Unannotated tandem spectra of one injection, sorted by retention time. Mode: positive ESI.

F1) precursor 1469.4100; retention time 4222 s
Vs, over 50%: [1375.724 1278.142 866.809]
S, 20 to 50%: [1439.382 1075.998 735.667]
M, 5 to 20%: [1451.303]

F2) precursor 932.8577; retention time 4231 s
Vs, over 50%: [932.853]
M, 5 to 20%: [676.581 650.593 649.577 648.568 647.568 628.682 627.695]
W, up to 5%: [915.896 915.110 675.611 652.645 626.642 625.575 606.621 602.611 600.651 599.590]

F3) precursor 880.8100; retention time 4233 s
Vs, over 50%: [606.608 599.542 581.598 580.593 579.577]
S, 20 to 50%: [863.790 625.632 607.592 605.598 578.571]
M, 5 to 20%: [604.604 603.693 577.611]

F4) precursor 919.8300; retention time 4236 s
Vs, over 50%: [919.825]
S, 20 to 50%: [902.991 620.622 619.607 604.692]
M, 5 to 20%: [901.911 856.994 789.817 663.684 639.691 637.647 623.703 621.537 618.967 603.644 592.640 580.650 578.648 551.713]
W, up to 5%: [874.669 849.967 843.643 687.755 682.753 649.646 641.932 616.617 599.708 596.794 591.714 577.474 574.699 527.858 521.347 506.567 439.416]

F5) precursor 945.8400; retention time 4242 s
Vs, over 50%: [927.891 689.625 663.684 604.399 578.683]
S, 20 to 50%: [903.736 886.826 681.709 649.445 630.641 577.596]
M, 5 to 20%: [901.526 900.487 885.702 843.988 739.731 680.812 666.349 661.640 643.619 634.633 629.687 627.347 619.655 618.569 617.446 616.522 602.864 599.680 531.407 421.397 411.344 401.296 368.390 351.324 340.102]

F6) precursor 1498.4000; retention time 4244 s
Vs, over 50%: [429.232]
S, 20 to 50%: [503.141 355.183 341.127]
M, 5 to 20%: [1480.275 1465.299 1438.335 1243.455 1242.652 1185.057 944.615 502.488 428.179 401.027 369.169 326.938 324.920]
W, up to 5%: [947.071 872.790]

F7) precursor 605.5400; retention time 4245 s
Vs, over 50%: [266.231 265.259]
S, 20 to 50%: [530.544 340.287 248.238 247.257]
M, 5 to 20%: [548.566 531.532 341.267 339.290 323.276 322.277 321.280 267.231 165.152 163.146 151.139 149.115 135.108]
W, up to 5%: [512.538 320.272 150.136 137.113 136.093]

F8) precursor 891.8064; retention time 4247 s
Vs, over 50%: [604.634 592.601 591.627]
S, 20 to 50%: [874.886 603.622]
M, 5 to 20%: [873.717 618.722 593.535 578.655 576.557 575.662 563.670]
W, up to 5%: [620.720 594.570]

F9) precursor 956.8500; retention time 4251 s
Vs, over 50%: [939.941]
M, 5 to 20%: [939.179 921.822 659.723 658.726 657.681 656.714 630.689 629.615 605.670 601.582]
W, up to 5%: [655.697 631.676 628.683 602.625]

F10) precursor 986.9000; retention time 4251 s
Vs, over 50%: [969.035 604.650]
S, 20 to 50%: [968.262 704.806 674.810 605.701]
M, 5 to 20%: [952.935 951.422 944.729 943.143 941.610 940.523 928.023 926.721 923.854 901.384 886.995 816.690 730.785 705.802 703.703 702.688 699.577 697.467 660.705 646.753 603.787 603.001 575.750 464.433 451.200 408.307 406.360 364.421 284.121 263.108]

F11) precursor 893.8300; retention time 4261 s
Vs, over 50%: [594.595 593.622 592.578]
S, 20 to 50%: [876.923 875.899 620.615 619.609 611.581 606.604 605.615 580.654 579.615 578.613 573.604 571.671 563.639 555.686 553.541 289.223]
M, 5 to 20%: [653.666 651.614 637.629 627.604 618.648 609.612 608.671 607.661 604.671 599.687 591.594 581.684 577.667 537.557 535.525 317.337 313.290]

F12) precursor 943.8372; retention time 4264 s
Vs, over 50%: [926.885]
S, 20 to 50%: [644.632 630.688]
M, 5 to 20%: [925.909 908.943 646.764 645.622 643.682 629.626 628.594 627.747 622.682 621.680 620.743 618.775 616.663 615.605 602.723 601.688]

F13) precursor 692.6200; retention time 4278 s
Vs, over 50%: [675.773 371.376 370.387]
S, 20 to 50%: [674.831 369.342]
M, 5 to 20%: [674.179 657.758 647.708 634.533 577.588 549.644]
W, up to 5%: [311.330]

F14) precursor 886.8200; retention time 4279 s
Vs, over 50%: [869.878 629.609 628.601 602.544 601.597 600.585]
S, 20 to 50%: [868.916 630.628 604.602 603.603 589.698 587.621]
M, 5 to 20%: [867.908 627.609 607.702 606.690 599.641 580.644 579.656 578.657]
W, up to 5%: [574.608]

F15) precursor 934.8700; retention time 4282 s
Vs, over 50%: [917.882 650.658 635.635 634.640 633.641 606.709 605.610]
S, 20 to 50%: [916.971 649.665 632.670 607.674]
M, 5 to 20%: [899.976 874.974 678.608 677.678 652.760 631.780 630.719 629.629 628.689 619.538 604.666 591.643 311.364]
W, up to 5%: [892.814 627.497]

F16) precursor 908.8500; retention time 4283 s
Vs, over 50%: [609.647 608.618 607.619 606.611]
S, 20 to 50%: [891.919 627.604 625.600 605.612]
M, 5 to 20%: [891.036 635.670 634.645 633.625 604.670 580.711 579.590]
W, up to 5%: [653.664 603.661 578.616]

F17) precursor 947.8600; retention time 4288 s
Vs, over 50%: [930.903 929.885 604.660]
S, 20 to 50%: [888.016 663.612 662.745 648.707 632.587 620.688 619.318 606.707 603.729]
M, 5 to 20%: [913.042 911.818 904.934 904.118 902.949 894.853 873.723 857.650 849.834 738.760 691.897 680.735 674.590 667.457 660.771 639.544 626.654 605.596 601.618 593.849 580.682 499.340 453.928 265.160]

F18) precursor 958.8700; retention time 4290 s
Vs, over 50%: [941.905]
S, 20 to 50%: [659.752 658.631]
M, 5 to 20%: [923.939 661.775 660.687 657.675 633.715 632.698 631.698 630.670 629.612 605.702 603.682 602.573]
W, up to 5%: [685.694 601.542]

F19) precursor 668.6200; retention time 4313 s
Vs, over 50%: [371.306 370.324]
S, 20 to 50%: [369.296]
M, 5 to 20%: [651.517 650.680 623.350 610.432 311.356]
W, up to 5%: [283.178]

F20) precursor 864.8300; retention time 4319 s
Vs, over 50%: [591.588 565.530 563.560]
S, 20 to 50%: [847.900 577.559 564.661 537.576]
M, 5 to 20%: [846.852 605.719 590.662 589.612 579.517 551.670]
W, up to 5%: [801.879 765.758]

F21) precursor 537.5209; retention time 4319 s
Vs, over 50%: [520.192 281.172]
S, 20 to 50%: [519.553 504.131 282.039 225.229]
M, 5 to 20%: [521.277 479.457 477.488 297.224 263.258 239.257 169.185 155.187 141.126]

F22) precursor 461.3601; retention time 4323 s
Vs, over 50%: [303.161 289.090 141.133]
S, 20 to 50%: [321.256 307.212 155.114 99.106]
M, 5 to 20%: [443.340 405.198 148.982]
W, up to 5%: [113.091]

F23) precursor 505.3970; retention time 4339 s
Vs, over 50%: [487.485]
S, 20 to 50%: [488.356]
M, 5 to 20%: [469.441 460.495 459.411 447.383 445.300 416.993 375.370 283.028 281.149]
W, up to 5%: [496.913 431.298 429.300 381.391 371.018 253.027]

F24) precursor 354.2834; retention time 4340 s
Vs, over 50%: [175.073 103.057]
S, 20 to 50%: [337.267]

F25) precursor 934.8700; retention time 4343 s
Vs, over 50%: [917.953 635.704 634.710 633.645 632.692 605.630]
S, 20 to 50%: [661.708 660.685 637.719 636.675 607.626 606.656 604.637]
M, 5 to 20%: [916.952 663.746 662.818 659.719 631.653 609.689 608.707 603.627 579.633 578.650 577.566 576.608]
W, up to 5%: [900.009 575.636]

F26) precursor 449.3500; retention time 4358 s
Vs, over 50%: [431.436 291.123 290.132 142.157 141.075]
S, 20 to 50%: [309.162 308.161 289.042 143.114 99.131 85.114]
M, 5 to 20%: [433.164 432.309 430.469 413.375 404.292 403.463 391.362 389.334 307.133 149.041 100.101]
W, up to 5%: [440.172 405.371 361.368 149.955]

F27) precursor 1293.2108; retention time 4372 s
Vs, over 50%: [1275.508 1041.955]
S, 20 to 50%: [1276.602 1274.537 1233.349 1110.067]
M, 5 to 20%: [1263.334 1257.609 1248.502 1240.494 1237.306 1235.393 1234.171 1232.528 1231.369 1230.510 1217.562 1205.381 1196.204 1184.462 1146.557 1131.531 1093.025 1090.375 1082.067 1079.167 1040.700 1039.878 1011.061 953.097 928.852 772.970 747.722 709.645 661.776 419.484]

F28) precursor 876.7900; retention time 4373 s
Vs, over 50%: [603.570 577.566]
M, 5 to 20%: [859.814 605.585 602.644 579.551 578.499 576.687 575.589]

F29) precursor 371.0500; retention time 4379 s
Vs, over 50%: [328.989]
S, 20 to 50%: [355.070 353.285 288.237 259.153 244.201 234.269 194.998]
M, 5 to 20%: [314.317 311.012 294.962 274.285 260.197 258.193 248.255 243.194 241.155 233.230 230.219 220.122 218.200 216.245 215.208 204.205 203.102 190.106 189.192 175.149 162.141 161.164 149.104 148.031 147.036 136.130 135.029 129.054]

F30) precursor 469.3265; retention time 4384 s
Vs, over 50%: [451.364 329.188]
S, 20 to 50%: [452.335 450.523 424.457 409.371]
M, 5 to 20%: [460.845 433.336 427.352 423.433 412.238 411.373 410.440 395.288 381.316 370.325 352.395 339.259 330.127 237.159 223.136 213.132 195.107 171.003]
W, up to 5%: [414.202 408.417 406.372 369.366 353.305 309.225 255.202 247.143 239.212 181.071]

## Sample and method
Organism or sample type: Mus musculus
Mass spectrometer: LTQ Orbitrap Velos
Material: lung
Method: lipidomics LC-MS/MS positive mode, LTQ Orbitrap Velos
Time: 1 days
Project: Mouse lung lipidome response to a wild type infectious clone of H7N9 Influenza virus and mutants
